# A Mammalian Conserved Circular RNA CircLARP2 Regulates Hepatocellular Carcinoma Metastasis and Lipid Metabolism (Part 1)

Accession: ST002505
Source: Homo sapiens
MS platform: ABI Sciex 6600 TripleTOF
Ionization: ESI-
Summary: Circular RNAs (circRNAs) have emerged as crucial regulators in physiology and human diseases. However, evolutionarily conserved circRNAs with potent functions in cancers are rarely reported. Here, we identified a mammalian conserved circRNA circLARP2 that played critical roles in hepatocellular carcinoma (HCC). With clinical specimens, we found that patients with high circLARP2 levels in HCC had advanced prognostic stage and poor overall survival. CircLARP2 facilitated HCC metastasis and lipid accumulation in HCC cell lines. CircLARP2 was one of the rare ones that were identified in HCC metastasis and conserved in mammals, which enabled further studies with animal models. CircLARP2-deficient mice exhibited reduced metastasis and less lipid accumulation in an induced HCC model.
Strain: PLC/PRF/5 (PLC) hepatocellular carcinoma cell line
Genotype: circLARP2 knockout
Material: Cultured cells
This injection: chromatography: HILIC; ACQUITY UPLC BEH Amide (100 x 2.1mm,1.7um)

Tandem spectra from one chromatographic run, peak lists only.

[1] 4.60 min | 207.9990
46.998(100)
148.042(19)

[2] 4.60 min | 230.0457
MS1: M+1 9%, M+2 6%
46.995(100)
130.084(15)
148.047(10)
100.040(5)

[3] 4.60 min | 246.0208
46.998(100)
100.040(9)
148.042(6)
148.053(6)
59.012(4)
85.009(4)

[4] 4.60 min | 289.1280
110.061(100)
153.071(100)
74.027(50)
99.057(50)
109.080(50)
125.064(50)
125.074(50)
151.052(50)
152.086(50)

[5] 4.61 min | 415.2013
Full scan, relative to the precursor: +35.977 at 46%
160.062(100)
116.033(30)
74.027(11)
116.074(7)
72.048(4)
98.025(4)
113.072(4)
187.104(4)
187.115(4)
217.115(4)

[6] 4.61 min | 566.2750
566.272(100)
395.059(34)
116.071(25)
160.059(17)
415.194(17)
468.117(17)
484.087(17)
549.239(17)
130.086(8)
148.040(8)
150.073(8)
195.093(8)
205.990(8)
301.115(8)
319.077(8)
335.096(8)
380.080(8)
484.065(8)
484.102(8)
524.223(8)

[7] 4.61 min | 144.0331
102.060(100)
58.029(50)
61.989(50)
99.926(50)

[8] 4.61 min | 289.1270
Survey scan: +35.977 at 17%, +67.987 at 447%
41.996(100)
99.054(50)
115.020(50)
125.069(50)
153.064(50)

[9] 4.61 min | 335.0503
46.996(100)
148.042(96)
100.038(9)
146.045(5)

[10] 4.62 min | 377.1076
148.045(100)
89.028(8)
100.044(8)
119.034(8)
101.023(5)
59.014(3)
142.051(3)
206.002(3)

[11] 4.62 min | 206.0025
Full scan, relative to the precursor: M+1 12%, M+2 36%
46.996(100)
148.043(15)

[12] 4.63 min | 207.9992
46.996(100)
100.040(50)
41.997(25)
48.988(25)
137.055(25)

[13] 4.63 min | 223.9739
46.997(100)
48.995(67)
75.006(33)
78.955(33)
100.038(33)
118.040(33)
151.017(33)

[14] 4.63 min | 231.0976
88.042(100)
41.999(67)
46.998(67)
61.992(67)
74.023(67)
168.998(67)
58.025(33)
84.041(33)
96.961(33)
101.068(33)
112.039(33)
138.052(33)
171.013(33)

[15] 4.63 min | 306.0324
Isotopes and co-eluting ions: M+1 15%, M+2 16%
46.996(100)
148.040(28)
59.016(21)
61.990(14)
84.012(14)
306.029(14)
85.006(7)
99.058(7)
100.037(7)
114.014(7)
129.935(7)
144.036(7)
156.031(7)
185.993(7)
191.067(7)
204.981(7)
229.971(7)
229.990(7)
233.146(7)
233.159(7)

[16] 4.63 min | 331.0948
148.050(100)
74.027(98)
128.034(60)
116.039(49)
160.059(44)
46.997(26)
72.044(26)
61.986(9)
98.023(9)
98.033(9)
130.084(9)
219.078(9)

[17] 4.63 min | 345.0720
148.045(100)
160.061(100)
116.036(67)
124.001(67)
72.044(33)
74.023(33)
89.018(33)
98.021(33)
146.051(33)

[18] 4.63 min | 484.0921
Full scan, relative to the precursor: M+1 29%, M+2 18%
484.090(100)
148.052(49)
98.025(16)
116.036(16)
160.070(16)
319.002(16)

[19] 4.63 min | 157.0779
59.015(100)

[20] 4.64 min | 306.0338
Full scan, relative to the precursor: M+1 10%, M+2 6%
148.043(100)
46.997(80)
100.043(40)
47.003(20)
216.052(20)
229.978(20)

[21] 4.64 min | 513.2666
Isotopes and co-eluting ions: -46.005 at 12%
513.272(100)
116.033(5)
148.040(5)
159.081(5)
218.098(5)
271.135(5)
299.168(5)
330.204(5)

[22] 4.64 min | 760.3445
724.354(100)
694.353(47)
694.375(24)
706.353(24)
724.400(16)
725.360(16)
526.262(8)

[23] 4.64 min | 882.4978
882.499(100)
724.350(22)
838.465(15)
694.327(7)
724.377(7)
784.858(7)

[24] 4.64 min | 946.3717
946.370(100)
882.495(15)
882.532(10)
724.362(5)
760.323(5)
882.461(5)

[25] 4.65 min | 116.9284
99.930(100)
43.019(37)
116.931(37)
41.002(18)

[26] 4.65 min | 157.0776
59.014(100)

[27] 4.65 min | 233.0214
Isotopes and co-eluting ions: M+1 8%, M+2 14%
61.988(100)
46.996(14)
59.010(14)
118.030(7)

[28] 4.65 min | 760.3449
724.361(100)
694.360(87)
692.336(30)
694.386(30)
724.319(30)
725.375(20)
724.406(20)
206.002(10)
417.231(10)
526.261(10)
537.281(10)
673.488(10)
692.166(10)
706.352(10)

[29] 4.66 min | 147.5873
46.996(100)

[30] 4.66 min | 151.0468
48.991(100)
46.994(33)
49.992(33)

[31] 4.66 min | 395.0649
59.014(100)
46.994(50)
148.040(50)
216.997(50)
319.009(50)

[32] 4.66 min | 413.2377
115.050(100)
160.057(100)
315.031(100)
383.225(100)
59.014(50)
74.019(50)
85.010(50)
104.035(50)
114.053(50)
128.033(50)
130.079(50)
144.037(50)
145.027(50)
148.045(50)
154.049(50)
187.038(50)
225.995(50)
282.212(50)
306.085(50)
333.082(50)
339.224(50)
351.233(50)

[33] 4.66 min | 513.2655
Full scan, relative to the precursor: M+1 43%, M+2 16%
513.265(100)
128.033(14)
271.139(14)
370.198(7)
424.218(7)

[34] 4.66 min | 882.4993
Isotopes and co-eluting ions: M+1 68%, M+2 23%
513.271(100)
514.255(33)
838.419(33)

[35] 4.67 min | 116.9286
99.926(100)
43.022(27)
41.006(13)
73.029(13)

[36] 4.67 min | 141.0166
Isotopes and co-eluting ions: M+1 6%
59.014(100)

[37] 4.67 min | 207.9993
46.995(100)
119.032(9)
148.041(9)

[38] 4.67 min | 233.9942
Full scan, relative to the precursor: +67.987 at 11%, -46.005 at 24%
128.031(100)
61.985(60)
74.023(60)
89.023(40)
100.073(20)
116.031(20)

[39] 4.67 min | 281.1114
61.987(100)
128.034(51)
73.039(26)
73.045(26)
101.041(26)
59.011(13)
60.014(13)
71.011(13)
101.023(13)
137.078(13)
237.098(13)

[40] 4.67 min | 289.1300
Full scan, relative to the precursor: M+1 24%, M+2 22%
153.065(100)
61.986(67)
41.999(33)
58.026(33)
99.057(33)
125.072(33)
152.081(33)

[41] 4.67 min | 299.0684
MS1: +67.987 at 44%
59.016(100)
128.031(40)
130.087(40)
59.008(20)
88.039(20)
156.977(20)
156.988(20)
173.011(20)
174.992(20)
217.001(20)

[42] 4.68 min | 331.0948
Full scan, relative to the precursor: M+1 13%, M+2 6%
128.037(100)
148.045(42)
46.997(31)
74.023(4)
98.028(4)
100.047(4)
116.041(4)
160.066(4)

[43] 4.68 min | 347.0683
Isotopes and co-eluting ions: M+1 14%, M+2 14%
128.033(100)
148.043(46)
46.997(40)
160.064(8)
59.015(5)
74.022(5)
100.037(5)
116.033(5)

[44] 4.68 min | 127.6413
128.039(100)

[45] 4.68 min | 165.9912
92.025(100)

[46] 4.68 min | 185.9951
114.021(100)
90.030(50)
126.021(50)

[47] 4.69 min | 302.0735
80.914(100)
128.033(100)
166.028(67)
46.998(33)
59.012(33)
210.023(33)
258.150(33)

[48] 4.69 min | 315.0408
59.015(100)
173.018(75)
217.010(50)
128.031(25)
184.146(25)

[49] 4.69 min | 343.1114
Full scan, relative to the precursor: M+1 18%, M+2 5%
128.034(100)
160.062(7)
61.989(4)
88.041(4)
89.030(4)
116.034(4)

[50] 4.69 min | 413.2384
128.036(100)
148.045(17)
351.238(17)
383.226(17)
59.016(8)
120.011(8)
150.043(8)
160.055(8)
216.999(8)

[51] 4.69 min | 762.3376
724.354(100)
726.360(75)
694.360(50)
706.330(25)
725.360(25)
